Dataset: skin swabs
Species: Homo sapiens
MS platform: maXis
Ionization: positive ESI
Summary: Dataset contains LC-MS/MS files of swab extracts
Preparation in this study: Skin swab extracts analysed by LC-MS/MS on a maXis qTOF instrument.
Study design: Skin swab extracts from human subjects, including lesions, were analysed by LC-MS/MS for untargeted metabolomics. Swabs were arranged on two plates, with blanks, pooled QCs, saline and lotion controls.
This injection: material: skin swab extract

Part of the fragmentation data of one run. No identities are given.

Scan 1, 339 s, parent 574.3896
Mz 105.0883; intensity 4 | Mz 150.9673; intensity 4 | Mz 161.1229; intensity 3 | Mz 177.1180; intensity 8 | Mz 228.1293; intensity 4 | Mz 258.2778; intensity 13 | Mz 361.2010; intensity 4 | Mz 368.2252; intensity 5 | Mz 427.7601; intensity 5 | Mz 447.2476; intensity 4 | Mz 476.3202; intensity 4 | Mz 506.2412; intensity 3 | Mz 528.3206; intensity 3 | Mz 559.0758; intensity 5 | Mz 563.3400; intensity 3 | Mz 567.2856; intensity 3 | Mz 572.4437; intensity 4 | Mz 574.3928; intensity 100

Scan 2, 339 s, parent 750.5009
Mz 117.0947; intensity 68 | Mz 231.9845; intensity 77 | Mz 239.1525; intensity 80 | Mz 262.1619; intensity 70 | Mz 297.2402; intensity 64 | Mz 319.2320; intensity 65 | Mz 327.2411; intensity 97 | Mz 341.2059; intensity 100 | Mz 354.8945; intensity 64 | Mz 377.1978; intensity 94 | Mz 410.2113; intensity 70 | Mz 434.2110; intensity 77 | Mz 555.4269; intensity 73 | Mz 598.3845; intensity 70 | Mz 725.3348; intensity 78 | Mz 732.5300; intensity 73 | Mz 747.4427; intensity 89 | Mz 748.4786; intensity 66

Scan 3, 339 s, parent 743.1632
Mz 133.0850; intensity 10 | Mz 193.0508; intensity 100 | Mz 194.0509; intensity 35 | Mz 356.2149; intensity 10 | Mz 358.3023; intensity 14 | Mz 385.0923; intensity 35 | Mz 399.1853; intensity 18 | Mz 402.3159; intensity 12 | Mz 427.1273; intensity 11 | Mz 484.2283; intensity 12 | Mz 504.3024; intensity 11 | Mz 568.2301; intensity 12 | Mz 577.1364; intensity 44 | Mz 623.3490; intensity 11 | Mz 714.9203; intensity 16 | Mz 722.0458; intensity 11 | Mz 728.5148; intensity 16 | Mz 741.4432; intensity 15

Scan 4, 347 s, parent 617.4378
Mz 87.0803; intensity 28 | Mz 125.1325; intensity 33 | Mz 188.1177; intensity 29 | Mz 193.1219; intensity 28 | Mz 199.1654; intensity 27 | Mz 215.9203; intensity 29 | Mz 258.2965; intensity 31 | Mz 295.2433; intensity 29 | Mz 297.2054; intensity 100 | Mz 298.2028; intensity 50 | Mz 317.2140; intensity 32 | Mz 334.2423; intensity 45 | Mz 341.0014; intensity 38 | Mz 341.2137; intensity 67 | Mz 343.2306; intensity 31 | Mz 558.1644; intensity 35 | Mz 585.3162; intensity 28 | Mz 615.3552; intensity 50

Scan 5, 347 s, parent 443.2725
Mz 133.0818; intensity 13 | Mz 147.1138; intensity 19 | Mz 161.1292; intensity 10 | Mz 177.1209; intensity 13 | Mz 191.1392; intensity 11 | Mz 195.1259; intensity 39 | Mz 221.1316; intensity 10 | Mz 249.0733; intensity 10 | Mz 257.1797; intensity 19 | Mz 283.1976; intensity 11 | Mz 295.1625; intensity 12 | Mz 300.1060; intensity 10 | Mz 363.3107; intensity 100 | Mz 364.3255; intensity 25 | Mz 399.1810; intensity 12 | Mz 409.2388; intensity 10 | Mz 413.3357; intensity 12 | Mz 423.3211; intensity 12

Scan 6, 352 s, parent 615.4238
Mz 293.2092; intensity 3 | Mz 297.2022; intensity 81 | Mz 298.2063; intensity 16 | Mz 341.2078; intensity 100 | Mz 342.2134; intensity 23 | Mz 343.2198; intensity 4 | Mz 382.2298; intensity 11

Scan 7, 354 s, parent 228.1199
Mz 128.9481; intensity 17 | Mz 140.9983; intensity 15 | Mz 146.9362; intensity 16 | Mz 164.9746; intensity 9 | Mz 181.9496; intensity 15 | Mz 204.0420; intensity 13 | Mz 211.0880; intensity 20 | Mz 228.1172; intensity 100

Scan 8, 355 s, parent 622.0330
Mz 228.0740; intensity 5 | Mz 265.9361; intensity 5 | Mz 274.9355; intensity 8 | Mz 289.9414; intensity 7 | Mz 395.9925; intensity 5 | Mz 477.9835; intensity 7 | Mz 496.4309; intensity 7 | Mz 499.3543; intensity 10 | Mz 539.4210; intensity 6 | Mz 540.0030; intensity 13 | Mz 540.4114; intensity 5 | Mz 558.0051; intensity 9 | Mz 618.4241; intensity 5 | Mz 619.3082; intensity 100 | Mz 619.4305; intensity 6 | Mz 620.3123; intensity 49 | Mz 620.3906; intensity 5 | Mz 622.0294; intensity 100

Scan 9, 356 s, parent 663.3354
Mz 133.0879; intensity 3 | Mz 283.1095; intensity 4 | Mz 324.1982; intensity 5 | Mz 341.2056; intensity 55 | Mz 342.2105; intensity 31 | Mz 343.2188; intensity 7 | Mz 344.2197; intensity 3 | Mz 382.2352; intensity 4 | Mz 383.2330; intensity 4 | Mz 543.3878; intensity 7 | Mz 544.3974; intensity 4 | Mz 583.4495; intensity 3 | Mz 660.4318; intensity 5 | Mz 660.4859; intensity 3 | Mz 661.3053; intensity 5 | Mz 661.4180; intensity 4 | Mz 661.4905; intensity 4 | Mz 663.3349; intensity 100

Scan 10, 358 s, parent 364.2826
Mz 107.0818; intensity 7 | Mz 147.0735; intensity 6 | Mz 180.0037; intensity 5 | Mz 185.1852; intensity 8 | Mz 191.1401; intensity 5 | Mz 191.1767; intensity 5 | Mz 193.1183; intensity 5 | Mz 195.1241; intensity 6 | Mz 256.2151; intensity 10 | Mz 273.2184; intensity 6 | Mz 313.1851; intensity 6 | Mz 319.2231; intensity 100 | Mz 320.2305; intensity 34 | Mz 321.2335; intensity 9 | Mz 345.6913; intensity 8 | Mz 349.3010; intensity 10 | Mz 361.1820; intensity 5 | Mz 364.2781; intensity 7

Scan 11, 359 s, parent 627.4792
Mz 240.2310; intensity 100 | Mz 241.2351; intensity 12 | Mz 500.3571; intensity 3 | Mz 582.4550; intensity 7 | Mz 610.4523; intensity 67 | Mz 611.4553; intensity 18 | Mz 612.4588; intensity 6

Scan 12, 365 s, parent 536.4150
Mz 254.2462; intensity 100 | Mz 255.2493; intensity 19 | Mz 256.2551; intensity 4 | Mz 399.3020; intensity 5 | Mz 492.3905; intensity 15 | Mz 493.3257; intensity 7 | Mz 494.4025; intensity 4 | Mz 496.3471; intensity 4 | Mz 536.4120; intensity 31

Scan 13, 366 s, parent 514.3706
Mz 133.0855; intensity 3 | Mz 187.1447; intensity 6 | Mz 189.1608; intensity 4 | Mz 191.1477; intensity 4 | Mz 201.1615; intensity 3 | Mz 261.1276; intensity 8 | Mz 277.2182; intensity 3 | Mz 393.3129; intensity 4 | Mz 397.3131; intensity 5 | Mz 411.3265; intensity 5 | Mz 425.3477; intensity 4 | Mz 432.2478; intensity 4 | Mz 457.2023; intensity 5 | Mz 457.3325; intensity 17 | Mz 471.3450; intensity 19 | Mz 499.3405; intensity 6 | Mz 512.2019; intensity 3 | Mz 514.3683; intensity 100

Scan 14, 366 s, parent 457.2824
Mz 133.0855; intensity 9 | Mz 177.1133; intensity 3 | Mz 195.1236; intensity 21 | Mz 221.1862; intensity 3 | Mz 275.0798; intensity 5 | Mz 377.3252; intensity 100 | Mz 378.3320; intensity 19 | Mz 437.3418; intensity 5

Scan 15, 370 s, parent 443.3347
Mz 87.0454; intensity 6 | Mz 133.1010; intensity 12 | Mz 139.0729; intensity 6 | Mz 177.1625; intensity 5 | Mz 187.1467; intensity 7 | Mz 203.1492; intensity 13 | Mz 219.1683; intensity 6 | Mz 221.1511; intensity 11 | Mz 269.0527; intensity 7 | Mz 276.1510; intensity 7 | Mz 304.2165; intensity 6 | Mz 339.1454; intensity 6 | Mz 363.3076; intensity 47 | Mz 363.4062; intensity 6 | Mz 364.3171; intensity 19 | Mz 425.3689; intensity 5 | Mz 427.2944; intensity 7 | Mz 443.3348; intensity 100

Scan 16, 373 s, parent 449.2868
Mz 131.1072; intensity 10 | Mz 133.0848; intensity 4 | Mz 141.0461; intensity 4 | Mz 197.1513; intensity 4 | Mz 203.9100; intensity 4 | Mz 235.0191; intensity 5 | Mz 252.9335; intensity 4 | Mz 253.1231; intensity 5 | Mz 304.9381; intensity 5 | Mz 333.2875; intensity 4 | Mz 337.1633; intensity 6 | Mz 348.2090; intensity 5 | Mz 363.1717; intensity 5 | Mz 393.1360; intensity 4 | Mz 411.0669; intensity 4 | Mz 424.1740; intensity 4 | Mz 427.2650; intensity 5 | Mz 449.2863; intensity 100

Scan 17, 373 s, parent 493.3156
Mz 131.1162; intensity 7 | Mz 133.0962; intensity 8 | Mz 146.1008; intensity 10 | Mz 171.0624; intensity 7 | Mz 185.1585; intensity 11 | Mz 190.1232; intensity 8 | Mz 201.1643; intensity 8 | Mz 209.1340; intensity 10 | Mz 269.1501; intensity 7 | Mz 298.3416; intensity 8 | Mz 333.2878; intensity 7 | Mz 373.2100; intensity 9 | Mz 382.1839; intensity 8 | Mz 413.3263; intensity 10 | Mz 429.2742; intensity 7 | Mz 435.2240; intensity 8 | Mz 451.2082; intensity 7 | Mz 493.3095; intensity 100

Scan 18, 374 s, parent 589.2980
Mz 133.0913; intensity 2 | Mz 177.1013; intensity 2 | Mz 184.1758; intensity 2 | Mz 195.1022; intensity 2 | Mz 319.2231; intensity 2 | Mz 321.1540; intensity 2 | Mz 327.1951; intensity 3 | Mz 352.2823; intensity 2 | Mz 443.3366; intensity 5 | Mz 466.3207; intensity 3 | Mz 469.3485; intensity 8 | Mz 509.3385; intensity 3 | Mz 509.4036; intensity 26 | Mz 510.4125; intensity 4 | Mz 511.4131; intensity 2 | Mz 573.3460; intensity 2 | Mz 587.2914; intensity 2 | Mz 589.2958; intensity 100

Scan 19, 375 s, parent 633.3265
Mz 133.1114; intensity 1 | Mz 151.0605; intensity 1 | Mz 177.1134; intensity 1 | Mz 204.1219; intensity 1 | Mz 239.0834; intensity 1 | Mz 289.2149; intensity 1 | Mz 332.1599; intensity 1 | Mz 371.2329; intensity 1 | Mz 513.3761; intensity 11 | Mz 514.3790; intensity 4 | Mz 529.3683; intensity 1 | Mz 545.2602; intensity 1 | Mz 553.4218; intensity 3 | Mz 554.4216; intensity 1 | Mz 555.4250; intensity 1 | Mz 630.3618; intensity 1 | Mz 631.4819; intensity 1 | Mz 633.3232; intensity 100

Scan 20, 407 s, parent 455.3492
Mz 89.0619; intensity 33 | Mz 96.0869; intensity 10 | Mz 103.0753; intensity 11 | Mz 153.0885; intensity 10 | Mz 159.1178; intensity 9 | Mz 187.1019; intensity 10 | Mz 187.1466; intensity 19 | Mz 199.1190; intensity 11 | Mz 275.1081; intensity 13 | Mz 315.1506; intensity 14 | Mz 362.2338; intensity 11 | Mz 422.8304; intensity 10 | Mz 435.3201; intensity 11 | Mz 437.3422; intensity 10 | Mz 443.0958; intensity 10 | Mz 453.2914; intensity 87 | Mz 453.7915; intensity 100 | Mz 455.3471; intensity 20

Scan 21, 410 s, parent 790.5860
Mz 87.0427; intensity 4 | Mz 133.0844; intensity 38 | Mz 134.0916; intensity 3 | Mz 162.1192; intensity 3 | Mz 177.1072; intensity 5 | Mz 221.1435; intensity 4 | Mz 227.2019; intensity 4 | Mz 547.3333; intensity 4 | Mz 591.3615; intensity 6 | Mz 605.3519; intensity 5 | Mz 663.4573; intensity 3 | Mz 707.4590; intensity 5 | Mz 708.4833; intensity 7 | Mz 762.9961; intensity 3 | Mz 773.5342; intensity 5 | Mz 787.4756; intensity 4 | Mz 788.5944; intensity 3 | Mz 790.5875; intensity 100

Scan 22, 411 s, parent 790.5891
Mz 88.0481; intensity 18 | Mz 133.0831; intensity 13 | Mz 233.1718; intensity 12 | Mz 241.1966; intensity 12 | Mz 247.0871; intensity 18 | Mz 325.2720; intensity 21 | Mz 373.6682; intensity 16 | Mz 425.2303; intensity 26 | Mz 502.2473; intensity 13 | Mz 542.6721; intensity 14 | Mz 591.3597; intensity 21 | Mz 598.7727; intensity 15 | Mz 663.4675; intensity 15 | Mz 707.3320; intensity 19 | Mz 707.4924; intensity 16 | Mz 761.8354; intensity 19 | Mz 788.5104; intensity 35 | Mz 790.5812; intensity 100

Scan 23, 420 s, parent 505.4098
Mz 83.0932; intensity 16 | Mz 103.0752; intensity 13 | Mz 117.0886; intensity 16 | Mz 123.1163; intensity 21 | Mz 145.1208; intensity 100 | Mz 146.1213; intensity 15 | Mz 159.1411; intensity 14 | Mz 175.1429; intensity 24 | Mz 189.1049; intensity 19 | Mz 228.1484; intensity 19 | Mz 294.6762; intensity 18 | Mz 364.3327; intensity 16 | Mz 449.2658; intensity 20 | Mz 466.2290; intensity 25 | Mz 484.3199; intensity 14 | Mz 484.7666; intensity 14 | Mz 502.3890; intensity 37 | Mz 503.3173; intensity 14

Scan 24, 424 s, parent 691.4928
Mz 177.1062; intensity 1 | Mz 203.1304; intensity 1 | Mz 228.1178; intensity 3 | Mz 241.2332; intensity 1 | Mz 249.1601; intensity 1 | Mz 367.2445; intensity 2 | Mz 375.2308; intensity 2 | Mz 390.2181; intensity 1 | Mz 483.1192; intensity 1 | Mz 583.3660; intensity 1 | Mz 584.1708; intensity 1 | Mz 587.0216; intensity 1 | Mz 617.3743; intensity 1 | Mz 621.9153; intensity 2 | Mz 675.6148; intensity 2 | Mz 687.9637; intensity 1 | Mz 689.4677; intensity 3 | Mz 691.4926; intensity 100

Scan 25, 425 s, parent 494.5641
Mz 85.1018; intensity 1 | Mz 133.0862; intensity 1 | Mz 177.1090; intensity 1 | Mz 189.0416; intensity 1 | Mz 239.0496; intensity 1 | Mz 270.3077; intensity 4 | Mz 271.3247; intensity 1 | Mz 296.3289; intensity 1 | Mz 298.3483; intensity 2 | Mz 312.7504; intensity 1 | Mz 413.2464; intensity 1 | Mz 413.3231; intensity 25 | Mz 414.3247; intensity 4 | Mz 415.3328; intensity 1 | Mz 452.1658; intensity 1 | Mz 479.3941; intensity 1 | Mz 492.2867; intensity 1 | Mz 494.5644; intensity 100

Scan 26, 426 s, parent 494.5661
Mz 87.0788; intensity 1 | Mz 95.0868; intensity 1 | Mz 113.1370; intensity 1 | Mz 241.2720; intensity 1 | Mz 243.2845; intensity 1 | Mz 249.1656; intensity 1 | Mz 270.3165; intensity 4 | Mz 285.1740; intensity 1 | Mz 297.1894; intensity 1 | Mz 298.3401; intensity 4 | Mz 413.3227; intensity 16 | Mz 414.3241; intensity 6 | Mz 415.3293; intensity 1 | Mz 453.3352; intensity 2 | Mz 470.1917; intensity 1 | Mz 491.3947; intensity 1 | Mz 492.5289; intensity 1 | Mz 494.5651; intensity 100

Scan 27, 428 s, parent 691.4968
Mz 216.1843; intensity 4 | Mz 220.0958; intensity 2 | Mz 233.1596; intensity 3 | Mz 237.1705; intensity 3 | Mz 249.2123; intensity 4 | Mz 324.2319; intensity 3 | Mz 334.7189; intensity 3 | Mz 390.2061; intensity 3 | Mz 452.1564; intensity 2 | Mz 484.3705; intensity 2 | Mz 488.8114; intensity 3 | Mz 502.9054; intensity 3 | Mz 559.2719; intensity 2 | Mz 603.2699; intensity 4 | Mz 633.4407; intensity 4 | Mz 664.9245; intensity 3 | Mz 689.4805; intensity 5 | Mz 691.4937; intensity 100

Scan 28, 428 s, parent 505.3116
Mz 108.0838; intensity 6 | Mz 111.0395; intensity 5 | Mz 117.0908; intensity 6 | Mz 127.1520; intensity 5 | Mz 133.0829; intensity 5 | Mz 161.1147; intensity 5 | Mz 217.1633; intensity 5 | Mz 219.1574; intensity 6 | Mz 241.1051; intensity 5 | Mz 267.1755; intensity 5 | Mz 279.1757; intensity 6 | Mz 427.3581; intensity 5 | Mz 439.2498; intensity 5 | Mz 440.3164; intensity 5 | Mz 460.2798; intensity 5 | Mz 467.3545; intensity 8 | Mz 503.3325; intensity 24 | Mz 505.3140; intensity 100

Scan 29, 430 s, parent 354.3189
Mz 99.0617; intensity 28 | Mz 100.0635; intensity 8 | Mz 101.0412; intensity 9 | Mz 102.0464; intensity 9 | Mz 115.0815; intensity 6 | Mz 129.0696; intensity 7 | Mz 133.0915; intensity 7 | Mz 145.1073; intensity 7 | Mz 227.2170; intensity 6 | Mz 254.8693; intensity 12 | Mz 269.0580; intensity 9 | Mz 310.1287; intensity 7 | Mz 331.3012; intensity 73 | Mz 332.3027; intensity 22 | Mz 333.3004; intensity 6 | Mz 334.2943; intensity 8 | Mz 335.2318; intensity 10 | Mz 354.3179; intensity 100

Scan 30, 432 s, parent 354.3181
Mz 77.0010; intensity 17 | Mz 95.0882; intensity 7 | Mz 101.0409; intensity 7 | Mz 131.0855; intensity 8 | Mz 136.0828; intensity 6 | Mz 228.1204; intensity 13 | Mz 238.1958; intensity 8 | Mz 253.2238; intensity 7 | Mz 257.1250; intensity 10 | Mz 295.1415; intensity 5 | Mz 295.2847; intensity 18 | Mz 296.3046; intensity 11 | Mz 313.2880; intensity 20 | Mz 314.3061; intensity 11 | Mz 331.2611; intensity 6 | Mz 331.3062; intensity 45 | Mz 332.3005; intensity 10 | Mz 354.3170; intensity 100
